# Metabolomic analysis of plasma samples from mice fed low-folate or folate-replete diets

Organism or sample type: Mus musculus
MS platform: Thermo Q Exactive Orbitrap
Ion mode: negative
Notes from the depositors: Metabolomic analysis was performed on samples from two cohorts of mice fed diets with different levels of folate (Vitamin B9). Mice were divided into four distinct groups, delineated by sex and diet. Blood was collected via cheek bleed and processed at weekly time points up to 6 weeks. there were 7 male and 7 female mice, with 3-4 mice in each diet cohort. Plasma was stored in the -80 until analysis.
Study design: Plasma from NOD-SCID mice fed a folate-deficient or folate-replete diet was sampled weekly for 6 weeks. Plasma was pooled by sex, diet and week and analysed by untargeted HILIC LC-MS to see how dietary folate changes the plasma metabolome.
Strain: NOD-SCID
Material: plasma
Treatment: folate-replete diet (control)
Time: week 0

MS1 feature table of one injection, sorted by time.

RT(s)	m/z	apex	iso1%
508	238.937	8.6e4	-
508	217.780	7.8e4	-
508	191.057	7.6e4	-
508	216.993	7.3e4	-
508	312.852	5.4e4	-
508	986.468	4.6e4	-
508	328.926	4.3e4	-
508	241.759	4.1e4	-
508	288.994	3.6e4	-
509	212.786	2.6e5	-
509	214.996	2.4e5	-
509	238.961	1.7e5	-
509	337.005	1.5e5	-
509	339.003	1.3e5	-
509	807.019	8.6e4	-
509	220.776	7.7e4	-
509	426.089	7.4e4	-
509	256.880	7.2e4	-
509	888.222	6.9e4	-
509	428.087	6.7e4	-
509	408.840	6.4e4	-
509	314.850	5.0e4	-
509	224.014	4.8e4	-
509	310.706	4.4e4	-
509	307.708	4.4e4	-
509	316.881	4.3e4	-
510	236.963	1.7e5	-
510	182.825	1.4e5	-
510	888.122	9.6e4	-
510	192.989	8.9e4	-
510	180.828	7.2e4	-
510	246.099	4.3e4	-
510	290.992	3.5e4	-
511	111.009	1.4e5	-
511	164.837	1.1e5	-
511	253.884	9.5e4	-
511	201.803	8.7e4	-
511	255.882	8.5e4	-
511	290.007	8.3e4	-
511	807.293	8.3e4	-
511	184.823	6.9e4	-
511	112.988	5.4e4	-
511	264.758	4.5e4	-
512	173.010	3.4e5	-
512	142.999	3.0e5	-
512	138.876	2.9e5	-
512	136.878	2.6e5	-
512	99.009	2.5e5	-
512	293.055	1.2e5	-
512	239.116	1.2e5	-
512	143.072	1.1e5	-
512	888.021	1.0e5	-
512	140.873	9.6e4	-
512	232.083	9.0e4	-
512	376.867	8.8e4	-
512	374.870	8.8e4	-
512	219.046	7.9e4	-
512	273.110	7.1e4	-
512	229.072	5.8e4	-
512	356.859	4.6e4	-
512	229.120	4.3e4	-
512	84.009	3.3e4	-
514	193.014	2.2e5	-
514	359.158	2.0e5	26
514	217.049	1.9e5	-
514	302.035	1.3e5	-
514	303.121	1.1e5	-
514	226.013	1.0e5	-
514	195.011	7.7e4	-
514	417.181	7.2e4	-
514	285.046	6.9e4	-
514	292.005	6.5e4	-
514	183.067	6.0e4	-
514	358.857	5.1e4	-
514	294.994	4.3e4	-
514	154.869	4.2e4	-
514	158.034	4.0e4	-
514	245.104	3.9e4	-
514	172.062	3.6e4	-
514	260.115	3.2e4	-
515	114.031	2.8e5	-
515	268.902	2.7e5	-
515	338.053	1.5e5	-
515	212.929	1.3e5	-
515	150.887	1.2e5	-
515	270.899	1.1e5	-
515	335.903	1.1e5	-
515	310.903	9.5e4	-
515	842.307	8.2e4	-
515	162.843	7.5e4	-
515	329.154	7.1e4	-
515	986.913	7.0e4	-
515	172.073	5.1e4	-
515	217.109	4.9e4	-
515	159.846	4.6e4	-
515	380.907	4.1e4	-
515	145.062	3.6e4	-
515	228.010	3.4e4	-
516	276.932	3.5e5	-
516	311.913	2.8e5	-
